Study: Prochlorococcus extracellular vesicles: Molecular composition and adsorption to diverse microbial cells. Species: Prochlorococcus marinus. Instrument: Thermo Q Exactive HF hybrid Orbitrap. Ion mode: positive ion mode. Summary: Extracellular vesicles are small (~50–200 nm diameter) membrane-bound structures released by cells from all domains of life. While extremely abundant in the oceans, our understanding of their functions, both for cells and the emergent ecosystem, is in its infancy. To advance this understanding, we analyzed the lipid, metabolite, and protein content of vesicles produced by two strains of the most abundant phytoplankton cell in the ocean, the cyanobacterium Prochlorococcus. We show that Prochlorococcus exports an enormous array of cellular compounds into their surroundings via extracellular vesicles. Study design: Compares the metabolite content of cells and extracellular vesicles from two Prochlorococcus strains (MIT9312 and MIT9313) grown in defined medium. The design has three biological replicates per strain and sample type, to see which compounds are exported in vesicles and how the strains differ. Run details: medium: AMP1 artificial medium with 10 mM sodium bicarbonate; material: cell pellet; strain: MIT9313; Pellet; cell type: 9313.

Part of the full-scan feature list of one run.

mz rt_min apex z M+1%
123.080 0.07 2.3e6 - -
84.045 0.07 1.8e6 - -
212.074 0.07 1.6e6 - -
163.133 0.07 1.0e6 - -
127.039 0.07 7.1e5 - -
112.051 0.09 8.6e5 - -
123.055 0.10 5.2e6 1 6
85.077 0.10 3.6e6 - -
122.071 0.10 2.8e6 - -
103.087 0.10 2.8e6 - -
140.082 0.10 2.1e6 1 7
138.066 0.10 2.0e6 1 6
118.065 0.10 1.5e6 - -
87.056 0.10 1.4e6 - -
142.097 0.10 1.1e6 - -
100.076 0.10 9.7e5 - -
151.098 0.10 9.7e5 - -
109.076 0.10 8.0e5 - -
128.954 0.12 8.1e7 1 1
234.918 0.12 1.5e7 - -
274.910 0.12 1.0e7 - -
168.946 0.12 8.7e6 - -
144.927 0.12 6.7e6 - -
87.092 0.12 5.4e6 - -
101.071 0.12 3.7e6 - -
90.092 0.12 3.7e6 - -
97.076 0.12 3.5e6 1 6
111.092 0.12 3.2e6 - -
126.103 0.12 2.5e6 1 6
136.062 0.12 2.4e6 - -
318.900 0.12 2.3e6 - -
110.072 0.12 2.0e6 - -
99.056 0.12 1.9e6 1 3
296.918 0.12 1.8e6 - -
250.892 0.12 1.8e6 - -
208.939 0.12 1.6e6 - -
113.071 0.12 1.5e6 - -
290.884 0.12 1.4e6 - -
319.895 0.12 1.3e6 - -
125.071 0.12 1.1e6 - -
253.924 0.12 1.1e6 - -
125.082 0.12 9.6e5 - -
184.920 0.12 9.3e5 - -
111.056 0.12 9.2e5 - -
127.087 0.12 9.2e5 - -
446.846 0.12 9.2e5 - -
380.900 0.12 8.4e5 - -
224.881 0.12 7.5e5 - -
126.066 0.12 7.1e5 - -
152.082 0.12 6.9e5 - -
100.051 0.12 6.8e5 - -
107.967 0.14 9.5e5 - -
94.066 0.22 7.9e5 1 7
214.090 0.23 3.7e6 1 10
118.065 0.23 9.8e5 - -
102.128 0.48 1.1e6 - -
205.079 1.74 1.6e6 1 12
782.509 1.74 7.6e5 1 43
416.228 1.88 1.1e6 1 23
133.076 1.90 2.1e6 1 9
393.286 1.96 1.6e6 1 22
376.259 1.96 7.8e5 1 21
415.211 1.98 1.0e6 1 29
432.238 1.99 9.4e5 1 26
243.183 2.03 1.3e6 2 28
288.290 2.03 9.8e5 1 18
316.212 2.04 2.5e7 1 17
210.087 2.06 2.7e6 1 10
346.222 2.12 4.2e6 1 18
207.159 2.12 3.1e6 1 12
224.186 2.12 1.2e6 1 11
229.141 2.14 2.8e6 1 8
251.185 2.17 7.6e5 1 12
299.121 2.18 8.8e5 1 16
273.167 2.18 7.4e5 1 12
171.149 2.22 1.1e6 1 11
173.107 2.23 1.9e6 1 10
205.079 2.25 1.5e8 1 11
164.040 2.25 9.9e6 1 8
348.210 2.25 2.2e6 1 20
206.078 2.25 1.0e6 - -
116.107 2.25 9.5e5 - -
216.196 2.26 4.3e7 1 13
172.133 2.26 1.4e6 1 11
163.032 2.26 8.7e5 - -
116.071 2.31 1.0e6 - -
215.125 2.31 9.0e5 1 8
343.127 2.32 9.6e5 1 31
476.307 2.34 1.4e6 1 24
432.280 2.37 3.4e6 1 20
393.209 2.39 1.1e6 1 13
388.254 2.41 5.9e6 1 18
272.186 2.41 1.6e6 1 15
334.158 2.42 4.8e6 1 18
253.165 2.42 1.2e6 1 12
335.143 2.42 9.6e5 1 13
179.064 2.44 3.0e7 1 10
344.228 2.44 8.6e6 1 15
275.146 2.44 8.5e5 1 10
349.183 2.45 2.2e6 1 15
248.222 2.45 1.7e6 1 15
327.201 2.45 1.6e6 1 17
365.157 2.45 7.2e5 1 14
192.159 2.47 1.1e7 1 10
242.284 2.47 1.7e6 1 16
174.149 2.47 8.4e5 1 8
300.202 2.48 9.5e6 1 14
283.175 2.48 5.5e6 1 13
209.138 2.48 1.2e6 1 10
231.120 2.48 9.7e5 - -
305.157 2.50 5.2e6 1 14
320.143 2.50 1.6e6 1 14
219.059 2.50 7.7e5 1 15
302.196 2.51 2.4e7 1 16
207.059 2.51 1.0e6 1 9
209.074 2.53 1.0e7 1 10
261.131 2.53 6.6e6 1 11
277.105 2.53 7.9e5 - -
239.149 2.55 2.0e7 1 10
221.074 2.55 1.2e7 1 11
256.175 2.55 7.4e6 1 10
195.059 2.55 1.1e6 - -
104.071 2.56 1.3e6 - -
147.092 2.56 9.7e5 - -
246.206 2.58 2.7e7 1 14
213.033 2.58 4.5e6 1 9
114.092 2.58 2.7e6 1 6
212.149 2.59 1.2e7 1 9
130.086 2.59 2.3e6 1 5
321.131 2.59 2.0e6 1 21
230.059 2.59 6.8e5 - -
195.123 2.61 1.0e8 1 9
217.105 2.61 2.3e7 1 8
177.112 2.61 1.9e6 - -
253.191 2.61 1.4e6 - -
89.060 2.61 1.2e6 - -
515.126 2.61 9.2e5 - -
223.053 2.61 7.3e5 - -
133.076 2.63 6.9e8 1 9
202.180 2.63 5.5e8 1 12
102.092 2.63 6.8e6 1 5
134.073 2.63 5.7e6 1 9
118.053 2.63 2.1e6 1 5
233.078 2.63 1.7e6 - -
244.263 2.63 1.4e6 1 13
118.065 2.63 1.3e6 - -
131.060 2.63 9.5e5 - -
402.212 2.63 9.0e5 - -
106.065 2.63 7.2e5 - -
84.081 2.63 7.0e5 - -
165.048 2.64 4.0e7 1 8
327.073 2.64 2.9e7 1 17
132.102 2.64 1.2e7 1 7
391.011 2.64 2.1e6 1 19
525.048 2.64 1.9e6 1 20
164.040 2.64 8.6e5 - -
151.096 2.66 9.5e6 1 6
168.123 2.66 3.4e6 1 5
234.077 2.66 3.0e6 1 8
173.078 2.67 7.2e6 1 7
158.154 2.67 2.8e6 - -
149.071 2.67 2.0e6 - -
267.996 2.67 1.2e6 - -
388.018 2.67 1.1e6 - -
135.083 2.67 1.0e6 - -
225.207 2.67 9.9e5 - -
222.069 2.67 8.6e5 - -
200.164 2.67 8.0e5 - -
204.059 2.67 7.5e5 - -
269.995 2.67 7.1e5 - -
171.113 2.69 6.6e6 1 9
182.140 2.69 1.2e6 1 11
391.094 2.70 7.5e5 - -
181.043 2.73 4.5e6 1 8
213.099 2.73 8.2e5 - -
119.082 2.73 7.7e5 - -
83.061 2.75 7.1e6 1 5
180.059 2.75 9.4e5 - -
148.087 2.75 7.5e5 - -
88.076 2.76 1.0e6 - -
312.041 2.89 8.1e5 - -
102.128 2.89 7.9e5 1 11
239.175 3.15 1.4e6 - -
298.097 3.21 1.5e6 1 14
123.055 3.25 9.8e5 1 7
171.149 3.51 1.6e6 1 11
167.093 3.64 9.5e5 - -
150.113 3.89 1.0e6 1 7
265.004 4.01 1.1e6 - -
222.099 4.22 1.0e6 1 10
150.112 4.30 4.1e6 1 7
244.264 4.30 8.5e5 1 15
243.207 4.33 1.2e6 1 15
88.076 4.57 1.3e6 1 4
276.108 4.76 7.0e5 - -
141.113 5.06 7.2e7 1 7
144.927 5.06 8.3e5 - -
142.111 5.09 1.1e6 - -
383.153 5.11 7.3e5 1 18
250.988 5.42 2.6e6 - -
